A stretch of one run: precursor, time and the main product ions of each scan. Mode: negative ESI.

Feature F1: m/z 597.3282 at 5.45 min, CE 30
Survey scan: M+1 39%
above 20% of base peak: m/z 81.0439 / 103.9928 / 112.9852 / 151.0397 / 200.2027 / 228.2018 / 363.3732 / 410.8011 / 468.4224 / 483.0005 / 485.2829 / 581.4537

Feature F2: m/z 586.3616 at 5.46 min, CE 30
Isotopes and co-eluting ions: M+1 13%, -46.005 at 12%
above 20% of base peak: m/z 277.1226 / 278.1260
5-20%: m/z 88.9611 / 92.8738 / 115.8645 / 130.0331 / 146.0824 / 217.1198 / 279.2338 / 279.2518 / 280.2371 / 425.8020

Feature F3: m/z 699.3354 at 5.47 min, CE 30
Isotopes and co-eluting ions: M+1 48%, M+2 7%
above 20% of base peak: m/z 100.9335 / 158.9754
5-20%: m/z 79.8736 / 112.9853 / 158.8692 / 393.9405 / 409.4396 / 470.9840
below 5%: m/z 92.1240

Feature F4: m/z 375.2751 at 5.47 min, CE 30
above 20% of base peak: m/z 102.9567 / 112.9854
5-20%: m/z 96.9694
below 5%: m/z 238.8550 / 242.0389

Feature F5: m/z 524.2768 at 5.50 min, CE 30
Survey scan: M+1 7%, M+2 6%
above 20% of base peak: m/z 307.2641 / 308.2678 / 524.2768
5-20%: m/z 359.7172 / 364.3137 / 391.4392 / 489.2952 / 513.0423 / 520.2703

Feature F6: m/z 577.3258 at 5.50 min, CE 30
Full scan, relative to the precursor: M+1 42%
above 20% of base peak: m/z 148.8151 / 148.8331 / 148.8509 / 174.9554 / 277.1229 / 304.9146
5-20%: m/z 269.3095

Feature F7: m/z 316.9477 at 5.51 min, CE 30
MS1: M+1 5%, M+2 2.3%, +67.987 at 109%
above 20% of base peak: m/z 112.9854

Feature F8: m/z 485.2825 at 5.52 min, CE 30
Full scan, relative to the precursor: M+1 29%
above 20% of base peak: m/z 485.2829
below 5%: m/z 87.9876 / 91.1092 / 112.9854 / 156.8949 / 179.8194 / 269.2496

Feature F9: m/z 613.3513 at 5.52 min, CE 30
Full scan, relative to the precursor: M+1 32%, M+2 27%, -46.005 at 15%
above 20% of base peak: m/z 140.1256 / 191.8768 / 200.1688 / 282.8550 / 303.8172 / 364.7268 / 398.4163 / 406.7765 / 485.0226

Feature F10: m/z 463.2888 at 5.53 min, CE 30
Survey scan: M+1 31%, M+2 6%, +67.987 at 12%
above 20% of base peak: m/z 96.9600 / 174.9560 / 463.2887
5-20%: m/z 146.9380 / 148.8154 / 148.8233 / 148.8317 / 148.8405 / 148.8476 / 148.8565 / 190.9284
below 5%: m/z 112.9854 / 148.8083 / 148.8634

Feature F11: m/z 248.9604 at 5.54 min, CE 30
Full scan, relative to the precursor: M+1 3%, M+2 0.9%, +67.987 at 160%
above 20% of base peak: m/z 112.9855
below 5%: m/z 75.9811 / 151.1868

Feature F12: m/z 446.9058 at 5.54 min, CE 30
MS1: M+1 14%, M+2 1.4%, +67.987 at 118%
above 20% of base peak: m/z 174.9560
5-20%: m/z 242.9435
below 5%: m/z 146.9609

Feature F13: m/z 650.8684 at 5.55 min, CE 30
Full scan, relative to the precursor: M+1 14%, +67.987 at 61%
above 20% of base peak: m/z 174.9559 / 242.9436
5-20%: m/z 112.9849 / 217.0305 / 310.9312 / 407.2593 / 407.3180 / 440.0058 / 477.4788

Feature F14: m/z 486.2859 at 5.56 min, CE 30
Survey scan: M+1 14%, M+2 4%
above 20% of base peak: m/z 486.2859
below 5%: m/z 83.0870 / 196.1871 / 292.0382 / 381.6961 / 440.5207

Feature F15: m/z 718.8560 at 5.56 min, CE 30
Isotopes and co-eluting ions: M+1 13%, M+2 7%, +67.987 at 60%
above 20% of base peak: m/z 148.8344 / 174.9559 / 242.9434 / 310.9311
5-20%: m/z 89.9494 / 148.8160 / 148.8220 / 148.8277 / 148.8403 / 148.8459 / 148.8516 / 156.1849 / 361.1878 / 366.9334

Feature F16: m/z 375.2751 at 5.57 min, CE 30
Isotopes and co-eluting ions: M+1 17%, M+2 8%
above 20% of base peak: m/z 102.9567
5-20%: m/z 78.9587 / 112.9852
below 5%: m/z 96.0237 / 167.9409 / 233.7413 / 320.3955

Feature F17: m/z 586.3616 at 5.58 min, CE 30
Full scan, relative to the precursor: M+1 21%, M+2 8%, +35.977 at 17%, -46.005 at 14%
above 20% of base peak: m/z 277.1232 / 278.1261
5-20%: m/z 87.0525 / 160.7977 / 202.2048 / 239.7274 / 279.2333 / 355.8408 / 372.1908 / 406.3934 / 467.3611

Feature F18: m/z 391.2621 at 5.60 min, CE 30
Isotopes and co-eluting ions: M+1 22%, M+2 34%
above 20% of base peak: m/z 102.9566 / 186.9291 / 186.9387 / 254.9263
5-20%: m/z 95.9044 / 112.9853 / 114.8927 / 117.0213 / 213.8668 / 321.0127 / 341.7164

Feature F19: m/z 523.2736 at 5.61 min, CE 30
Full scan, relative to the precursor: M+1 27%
above 20% of base peak: m/z 112.9854 / 307.2644 / 523.2740
5-20%: m/z 482.7455
below 5%: m/z 79.9570 / 80.9649 / 100.0406 / 235.2959 / 348.2721 / 351.4117 / 361.8326 / 506.8512

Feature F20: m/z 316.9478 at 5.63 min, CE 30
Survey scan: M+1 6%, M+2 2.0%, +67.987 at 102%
above 20% of base peak: m/z 112.9855

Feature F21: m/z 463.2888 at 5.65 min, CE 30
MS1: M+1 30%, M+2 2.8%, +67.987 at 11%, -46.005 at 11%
above 20% of base peak: m/z 96.9600 / 463.2886
5-20%: m/z 174.9558
below 5%: m/z 88.9298 / 103.9279 / 146.9382 / 188.8032 / 210.8111 / 218.8228 / 219.9079 / 264.0382 / 321.8548 / 357.3022 / 397.3056

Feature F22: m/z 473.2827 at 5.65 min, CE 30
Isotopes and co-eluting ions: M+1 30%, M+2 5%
above 20% of base peak: m/z 148.8336 / 473.2825
5-20%: m/z 121.9129 / 148.8426 / 148.8672
below 5%: m/z 192.9648 / 218.1041 / 441.9578

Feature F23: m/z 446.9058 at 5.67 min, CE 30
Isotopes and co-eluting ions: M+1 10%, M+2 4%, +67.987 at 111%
above 20% of base peak: m/z 174.9560
5-20%: m/z 146.9608 / 242.9436

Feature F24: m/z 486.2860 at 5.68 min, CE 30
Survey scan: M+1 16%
above 20% of base peak: m/z 486.2870
below 5%: m/z 99.8677 / 102.0289 / 117.9546 / 212.8613 / 402.2704 / 407.1147

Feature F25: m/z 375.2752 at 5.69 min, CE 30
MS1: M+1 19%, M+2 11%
above 20% of base peak: m/z 102.9567
5-20%: m/z 87.0085 / 112.9852 / 241.1445 / 258.9605 / 291.0916 / 291.8401
below 5%: m/z 275.2370

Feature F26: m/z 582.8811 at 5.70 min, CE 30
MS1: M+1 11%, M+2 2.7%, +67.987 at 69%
above 20% of base peak: m/z 174.9559 / 242.9434 / 454.3414
5-20%: m/z 436.3310
below 5%: m/z 79.0410 / 82.8713 / 129.8890 / 134.0596 / 310.9315 / 380.7939 / 409.0810 / 410.3526 / 416.7744 / 514.3629

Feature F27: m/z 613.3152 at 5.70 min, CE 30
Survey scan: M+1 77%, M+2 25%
above 20% of base peak: m/z 127.1246 / 157.0172 / 204.0511 / 282.8548 / 542.5823

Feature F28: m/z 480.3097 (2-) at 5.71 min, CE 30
above 20% of base peak: m/z 173.4880 / 283.2643 / 480.3116
5-20%: m/z 196.0375
below 5%: m/z 140.0112 / 189.5595 / 231.9718 / 261.3555 / 274.0789 / 400.0341 / 404.4237 / 424.8276 / 643.1784 / 866.2935

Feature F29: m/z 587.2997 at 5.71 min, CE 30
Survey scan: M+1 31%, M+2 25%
above 20% of base peak: m/z 80.0955 / 91.0826 / 205.8540 / 383.9373 / 395.2871 / 405.9693

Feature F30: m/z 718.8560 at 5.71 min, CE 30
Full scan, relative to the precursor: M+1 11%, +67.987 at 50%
above 20% of base peak: m/z 112.9853 / 148.8186 / 148.8267 / 148.8364 / 174.9560 / 242.9434 / 310.9307
5-20%: m/z 148.8110 / 148.8445 / 148.8525 / 148.8612 / 394.0064 / 427.3806 / 454.3401

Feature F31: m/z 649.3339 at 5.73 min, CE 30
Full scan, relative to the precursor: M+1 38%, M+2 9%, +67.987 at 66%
above 20% of base peak: m/z 112.9855 / 453.3379 / 513.3591
5-20%: m/z 104.9537 / 240.9284 / 315.3553 / 346.0778 / 407.9974 / 409.3492 / 435.3263 / 615.4387

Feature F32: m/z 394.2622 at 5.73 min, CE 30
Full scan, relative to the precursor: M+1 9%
above 20% of base peak: m/z 94.9328 / 115.9021 / 130.0874 / 131.0909 / 145.9417 / 152.0209 / 189.9314 / 190.2023 / 193.0046 / 203.7616 / 301.7440
5-20%: m/z 132.0929

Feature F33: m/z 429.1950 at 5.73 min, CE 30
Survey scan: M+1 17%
above 20% of base peak: m/z 100.9335
5-20%: m/z 77.1111 / 89.0240 / 99.9256 / 139.1124 / 154.9435 / 157.0116 / 236.1047 / 274.9242 / 293.1757 / 304.7648 / 408.9320

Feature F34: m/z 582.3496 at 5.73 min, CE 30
above 20% of base peak: m/z 436.3313 / 454.3405 / 514.3636
5-20%: m/z 168.1356 / 236.8312 / 297.2800 / 339.2708 / 394.4564 / 410.3507 / 415.4485 / 440.6754 / 442.0445 / 496.7435 / 570.3837

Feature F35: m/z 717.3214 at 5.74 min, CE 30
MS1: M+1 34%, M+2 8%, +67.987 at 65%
above 20% of base peak: m/z 112.9855 / 453.3385
5-20%: m/z 95.9084 / 104.9539 / 196.0711 / 207.1640 / 214.0598 / 225.9962 / 291.1699 / 299.2282 / 406.4449 / 513.3566 / 514.7543 / 581.3414

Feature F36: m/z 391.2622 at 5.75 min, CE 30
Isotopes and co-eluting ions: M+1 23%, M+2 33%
above 20% of base peak: m/z 102.9564 / 186.9290 / 186.9386 / 254.9261
5-20%: m/z 133.8550 / 311.9999 / 319.3123 / 355.0955 / 357.0074 / 370.0184 / 384.1378

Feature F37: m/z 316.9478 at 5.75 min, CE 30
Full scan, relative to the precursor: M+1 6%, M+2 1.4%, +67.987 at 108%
above 20% of base peak: m/z 112.9854

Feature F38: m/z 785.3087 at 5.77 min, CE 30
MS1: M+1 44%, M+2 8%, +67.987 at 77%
above 20% of base peak: m/z 112.9855
5-20%: m/z 82.9396 / 163.1713 / 180.9726 / 271.8462 / 451.1097 / 474.7935 / 513.3586 / 759.2518 / 760.5425

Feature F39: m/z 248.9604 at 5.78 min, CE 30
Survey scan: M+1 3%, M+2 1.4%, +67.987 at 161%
above 20% of base peak: m/z 112.9855
5-20%: m/z 173.4863

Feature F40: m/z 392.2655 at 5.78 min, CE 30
above 20% of base peak: m/z 130.0873
below 5%: m/z 348.3275

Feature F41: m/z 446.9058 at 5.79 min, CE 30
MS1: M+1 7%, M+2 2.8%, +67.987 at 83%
above 20% of base peak: m/z 174.9559
5-20%: m/z 146.9610 / 242.9431

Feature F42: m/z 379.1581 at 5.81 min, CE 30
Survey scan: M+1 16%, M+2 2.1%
above 20% of base peak: m/z 84.9385 / 99.9257 / 100.9335 / 116.9284 / 174.9560 / 379.1583
5-20%: m/z 146.9611 / 317.1579 / 335.1686 / 343.1370 / 361.1478

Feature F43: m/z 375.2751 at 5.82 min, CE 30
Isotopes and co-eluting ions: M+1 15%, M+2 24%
above 20% of base peak: m/z 102.9567
5-20%: m/z 76.8797 / 112.9856 / 143.0124 / 159.8149 / 162.0762 / 170.9445 / 291.0916

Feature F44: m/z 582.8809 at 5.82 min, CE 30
above 20% of base peak: m/z 174.9559 / 242.9435
5-20%: m/z 280.2358 / 297.2791 / 310.9306 / 436.3298 / 454.3416
below 5%: m/z 102.0547 / 135.8982 / 151.0390 / 164.9877 / 279.2343 / 406.7292 / 418.4653

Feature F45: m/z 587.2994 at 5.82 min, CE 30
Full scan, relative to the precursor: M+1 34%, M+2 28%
above 20% of base peak: m/z 87.0684 / 102.0929 / 282.0504 / 284.7228 / 287.1202 / 363.2445 / 434.5037 / 435.2100

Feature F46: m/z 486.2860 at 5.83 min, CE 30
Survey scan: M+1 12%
above 20% of base peak: m/z 486.2886
5-20%: m/z 269.2477 / 270.2519 / 407.3066 / 417.9919
below 5%: m/z 104.0099 / 167.1322

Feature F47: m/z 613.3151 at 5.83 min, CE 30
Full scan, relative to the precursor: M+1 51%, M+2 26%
above 20% of base peak: m/z 148.8113 / 148.8199 / 148.8268 / 148.8358 / 148.8437 / 148.8519 / 148.8596 / 148.8669 / 174.9556 / 275.8134 / 355.7162 / 409.1910 / 464.4957
5-20%: m/z 451.9707

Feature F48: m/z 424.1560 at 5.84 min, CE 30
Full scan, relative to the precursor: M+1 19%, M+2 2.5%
above 20% of base peak: m/z 99.9256 / 100.9335 / 116.9284 / 379.1581
5-20%: m/z 84.9383 / 144.9232 / 317.1578 / 343.1377 / 361.1481
below 5%: m/z 303.8229 / 335.1689 / 388.3925

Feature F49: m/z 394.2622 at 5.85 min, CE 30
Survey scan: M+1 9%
above 20% of base peak: m/z 99.9369 / 130.0874 / 131.0904 / 145.9414 / 189.9312 / 193.1196
5-20%: m/z 94.9662 / 121.0469 / 174.9165 / 176.1625 / 239.8707 / 318.2734

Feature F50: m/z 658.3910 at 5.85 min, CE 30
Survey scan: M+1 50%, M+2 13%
above 20% of base peak: m/z 379.1582
5-20%: m/z 99.9257 / 100.9332 / 112.9851 / 116.9284 / 335.1679 / 343.1370 / 361.1472
below 5%: m/z 84.9384 / 162.1488 / 317.1572 / 379.1864 / 526.8326 / 558.7004

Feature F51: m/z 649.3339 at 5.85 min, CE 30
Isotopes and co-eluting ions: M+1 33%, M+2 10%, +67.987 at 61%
above 20% of base peak: m/z 112.9854 / 279.2324 / 453.3375 / 513.3594
5-20%: m/z 86.9732 / 186.2175 / 208.1964 / 259.3143 / 271.3228 / 446.2027 / 487.3644 / 525.0219

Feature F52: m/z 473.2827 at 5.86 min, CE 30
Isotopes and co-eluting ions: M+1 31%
above 20% of base peak: m/z 473.2823
5-20%: m/z 148.8091 / 148.8151 / 148.8209 / 148.8267 / 148.8329 / 148.8390 / 148.8448 / 148.8507
below 5%: m/z 123.0524 / 190.1806 / 210.0515 / 349.9734 / 459.7083

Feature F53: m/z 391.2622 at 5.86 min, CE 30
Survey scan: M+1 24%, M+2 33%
above 20% of base peak: m/z 186.9292 / 186.9387 / 254.9265
5-20%: m/z 87.9610 / 103.9624 / 127.9999 / 158.9387 / 171.9583 / 254.9149 / 273.8138

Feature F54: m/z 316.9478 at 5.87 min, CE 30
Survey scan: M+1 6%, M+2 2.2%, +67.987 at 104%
above 20% of base peak: m/z 112.9853

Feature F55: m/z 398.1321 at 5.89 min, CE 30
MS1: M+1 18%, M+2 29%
above 20% of base peak: m/z 99.9253 / 103.9124 / 118.8995 / 119.9071 / 135.9021 / 148.8295 / 148.8387 / 362.1557 / 398.1317
5-20%: m/z 148.8133 / 148.8207 / 148.8470 / 148.8634 / 148.8792

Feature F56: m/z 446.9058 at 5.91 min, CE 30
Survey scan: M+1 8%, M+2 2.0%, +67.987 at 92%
above 20% of base peak: m/z 174.9560
5-20%: m/z 242.9439
below 5%: m/z 146.9608

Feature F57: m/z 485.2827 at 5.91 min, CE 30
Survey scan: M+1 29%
above 20% of base peak: m/z 485.2850
5-20%: m/z 269.2486
below 5%: m/z 109.8913 / 112.9854 / 136.0529 / 230.9778 / 248.9895 / 289.0017 / 297.1185 / 307.0115 / 327.0164 / 367.0302 / 453.5323 / 467.3672

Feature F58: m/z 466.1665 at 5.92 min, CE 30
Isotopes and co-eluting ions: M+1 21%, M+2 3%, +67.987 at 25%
above 20% of base peak: m/z 129.9358 / 187.8082 / 215.2234 / 235.2888 / 267.0694 / 377.1790 / 421.1695 / 439.8652

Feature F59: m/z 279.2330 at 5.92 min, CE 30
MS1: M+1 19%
above 20% of base peak: m/z 279.2329
below 5%: m/z 261.2222

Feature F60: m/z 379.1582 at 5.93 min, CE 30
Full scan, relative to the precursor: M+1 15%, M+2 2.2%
above 20% of base peak: m/z 84.9386 / 99.9256 / 100.9335 / 116.9283 / 174.9559 / 379.1581
5-20%: m/z 146.9610 / 317.1577 / 335.1682 / 343.1374 / 361.1478

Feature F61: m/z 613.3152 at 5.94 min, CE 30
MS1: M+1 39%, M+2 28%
above 20% of base peak: m/z 81.0604 / 102.9564 / 151.0395 / 155.8735 / 174.9558 / 354.1491 / 406.2943 / 409.1912 / 539.3466

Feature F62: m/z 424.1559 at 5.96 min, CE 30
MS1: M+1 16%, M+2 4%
above 20% of base peak: m/z 99.9256 / 100.9335 / 116.9283 / 379.1579
5-20%: m/z 144.9235 / 335.1686 / 343.1373 / 361.1477
below 5%: m/z 84.9383 / 139.8537 / 317.1573 / 345.0487 / 349.4283 / 407.7047

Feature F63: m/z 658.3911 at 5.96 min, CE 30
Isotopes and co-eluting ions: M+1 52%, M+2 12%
above 20% of base peak: m/z 379.1583
5-20%: m/z 99.9256 / 116.9282 / 335.1684 / 343.1368 / 361.1476
below 5%: m/z 100.9332 / 112.9852 / 220.2681 / 317.1586 / 379.1862 / 420.2456 / 642.1053 / 652.4363

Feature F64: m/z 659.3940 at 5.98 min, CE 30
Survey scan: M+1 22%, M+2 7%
above 20% of base peak: m/z 379.1581 / 380.1607
5-20%: m/z 99.9257 / 112.9852 / 114.9193 / 116.9281 / 149.9607 / 157.8415 / 290.0431 / 362.1486 / 363.6561 / 398.3809 / 439.2320 / 538.4033

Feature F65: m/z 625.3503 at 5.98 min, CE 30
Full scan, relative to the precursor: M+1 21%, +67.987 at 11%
above 20% of base peak: m/z 148.8079 / 148.8139 / 148.8195 / 148.8252 / 148.8311 / 148.8379 / 148.8434 / 148.8492 / 148.8550 / 148.8663 / 151.0397 / 152.0432 / 291.1748 / 407.0217

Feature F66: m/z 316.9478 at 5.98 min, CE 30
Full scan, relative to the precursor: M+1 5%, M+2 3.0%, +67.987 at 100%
above 20% of base peak: m/z 112.9854

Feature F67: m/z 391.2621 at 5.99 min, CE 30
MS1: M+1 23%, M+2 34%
above 20% of base peak: m/z 186.9291 / 186.9387 / 254.9271
5-20%: m/z 85.0408 / 102.9566 / 112.9472 / 112.9850 / 124.1257 / 140.1718 / 157.1849 / 187.9982 / 208.1289 / 287.1031

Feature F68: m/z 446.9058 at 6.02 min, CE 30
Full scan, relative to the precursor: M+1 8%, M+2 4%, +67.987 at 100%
above 20% of base peak: m/z 174.9560
5-20%: m/z 242.9438
below 5%: m/z 146.9608

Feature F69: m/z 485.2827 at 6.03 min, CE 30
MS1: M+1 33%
above 20% of base peak: m/z 485.2842
5-20%: m/z 112.9856 / 269.2493
below 5%: m/z 77.9709 / 81.9785 / 108.0781 / 109.0234 / 140.1088 / 146.8224 / 214.2191 / 291.3328 / 307.0108

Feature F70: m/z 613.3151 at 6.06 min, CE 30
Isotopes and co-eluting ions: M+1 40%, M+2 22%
above 20% of base peak: m/z 109.8591 / 151.0396 / 224.2643 / 277.0682 / 367.1547 / 409.1884

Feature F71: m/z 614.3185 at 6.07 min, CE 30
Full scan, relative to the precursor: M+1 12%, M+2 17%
above 20% of base peak: m/z 120.8424 / 166.8634 / 180.9359 / 217.2642 / 246.1459 / 319.7802 / 359.6542 / 418.3680 / 435.7495 / 446.2841

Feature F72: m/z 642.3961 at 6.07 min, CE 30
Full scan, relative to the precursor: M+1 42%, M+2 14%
above 20% of base peak: m/z 148.8158 / 148.8232 / 148.8308 / 148.8390 / 148.8463 / 148.8539 / 279.2326 / 362.1554 / 642.3969
5-20%: m/z 148.8076 / 148.8605 / 148.8830 / 161.1718 / 363.1632

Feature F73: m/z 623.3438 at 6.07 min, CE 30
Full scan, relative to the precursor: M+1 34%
above 20% of base peak: m/z 151.0399
5-20%: m/z 350.8435 / 357.0892 / 623.3530
below 5%: m/z 78.9586 / 131.8617 / 281.2478 / 364.0341 / 384.2560

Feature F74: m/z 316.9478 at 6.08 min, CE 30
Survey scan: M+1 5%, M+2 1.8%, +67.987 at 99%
above 20% of base peak: m/z 112.9854

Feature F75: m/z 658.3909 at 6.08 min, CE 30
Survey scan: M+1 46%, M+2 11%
above 20% of base peak: m/z 379.1584
5-20%: m/z 99.9255 / 100.9332 / 116.9283 / 335.1686 / 343.1369 / 361.1482 / 379.1863
below 5%: m/z 317.1563 / 374.8026 / 386.1308 / 467.1011 / 467.1364 / 503.2922

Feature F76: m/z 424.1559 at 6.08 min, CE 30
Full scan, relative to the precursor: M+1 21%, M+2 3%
above 20% of base peak: m/z 99.9257 / 100.9335 / 116.9285 / 379.1582
5-20%: m/z 144.9230 / 317.1580 / 335.1685 / 343.1371 / 361.1474
below 5%: m/z 81.0048 / 160.9174

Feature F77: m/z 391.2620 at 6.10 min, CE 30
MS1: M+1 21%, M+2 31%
above 20% of base peak: m/z 102.9564 / 112.9853 / 186.9291 / 186.9388 / 254.9265
5-20%: m/z 123.9995 / 149.0457 / 171.0877 / 200.8444 / 312.7715

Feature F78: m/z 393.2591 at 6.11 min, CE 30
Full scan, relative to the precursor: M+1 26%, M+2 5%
above 20% of base peak: m/z 95.8541 / 104.9537 / 130.0874 / 195.1935

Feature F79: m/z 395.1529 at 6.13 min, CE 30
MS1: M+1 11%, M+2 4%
above 20% of base peak: m/z 100.9334 / 146.9383 / 148.8095 / 148.8169 / 148.8240 / 148.8316 / 148.8396 / 148.8470 / 148.8543 / 174.9557 / 345.1528 / 363.1633
5-20%: m/z 139.1231 / 357.7941

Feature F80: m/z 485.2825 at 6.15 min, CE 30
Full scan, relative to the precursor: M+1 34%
above 20% of base peak: m/z 485.2830
5-20%: m/z 112.9853
below 5%: m/z 84.9365 / 94.0299 / 128.9741 / 154.9827

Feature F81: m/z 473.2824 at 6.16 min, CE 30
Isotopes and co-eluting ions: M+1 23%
above 20% of base peak: m/z 148.8302 / 473.2818
5-20%: m/z 123.8584 / 165.1642 / 229.8689 / 269.0179
below 5%: m/z 192.1014

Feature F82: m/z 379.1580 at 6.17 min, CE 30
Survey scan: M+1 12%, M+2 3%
above 20% of base peak: m/z 99.9256 / 100.9335 / 116.9284 / 146.9610 / 174.9559 / 379.1583
5-20%: m/z 84.9386 / 317.1577 / 335.1693 / 343.1375 / 361.1481
below 5%: m/z 126.9610 / 281.8419 / 341.1237

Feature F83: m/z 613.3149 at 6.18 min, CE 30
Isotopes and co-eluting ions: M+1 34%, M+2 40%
above 20% of base peak: m/z 175.9353 / 213.9125 / 231.0426 / 284.9999 / 409.1918 / 477.3069

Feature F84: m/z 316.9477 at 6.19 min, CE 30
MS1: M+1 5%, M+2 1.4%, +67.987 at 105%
above 20% of base peak: m/z 112.9854

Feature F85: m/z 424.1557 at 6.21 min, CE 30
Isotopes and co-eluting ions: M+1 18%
above 20% of base peak: m/z 99.9257 / 100.9336 / 116.9283 / 379.1576
5-20%: m/z 84.9903 / 144.9228 / 335.1689

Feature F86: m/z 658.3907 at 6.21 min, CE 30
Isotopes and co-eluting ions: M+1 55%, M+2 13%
above 20% of base peak: m/z 361.1479 / 379.1588
5-20%: m/z 88.9734 / 95.0292 / 112.9850 / 116.9282 / 406.6849 / 437.2725 / 439.3774

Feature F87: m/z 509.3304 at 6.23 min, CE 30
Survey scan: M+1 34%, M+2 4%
above 20% of base peak: m/z 509.3306
below 5%: m/z 96.9598 / 96.9695 / 133.1455 / 173.7972 / 174.9555 / 213.1787 / 244.2905 / 246.1849 / 304.9141 / 398.3751

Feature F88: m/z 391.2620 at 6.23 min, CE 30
above 20% of base peak: m/z 102.9565 / 186.9290 / 186.9386 / 254.9270
5-20%: m/z 105.1405 / 112.9855 / 141.9597 / 180.9689 / 195.0244 / 347.0644 / 380.1712

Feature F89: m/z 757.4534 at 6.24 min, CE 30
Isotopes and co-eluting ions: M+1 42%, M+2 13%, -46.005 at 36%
above 20% of base peak: m/z 86.9431 / 134.9640 / 134.9701 / 277.1802 / 302.2992 / 375.3415 / 403.2483 / 451.2692 / 490.3472 / 493.2806

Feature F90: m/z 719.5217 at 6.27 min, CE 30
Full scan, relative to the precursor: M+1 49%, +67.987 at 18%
above 20% of base peak: m/z 127.0514 / 719.5223
5-20%: m/z 119.9337 / 136.1527 / 145.0616 / 279.2335 / 439.2835 / 493.5603 / 502.8881 / 697.8542

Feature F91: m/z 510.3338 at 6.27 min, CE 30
above 20% of base peak: m/z 510.3340
below 5%: m/z 88.9959 / 206.1334 / 458.3106

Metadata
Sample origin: Helicoverpa armigera
Instrument: Thermo Fusion Tribrid Orbitrap
Run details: method: negative mode; medium: artificial diet; time: mid response (12-24 h); treatment: artificial diet (control); material: whole larvae; sample source: Mid
Dataset: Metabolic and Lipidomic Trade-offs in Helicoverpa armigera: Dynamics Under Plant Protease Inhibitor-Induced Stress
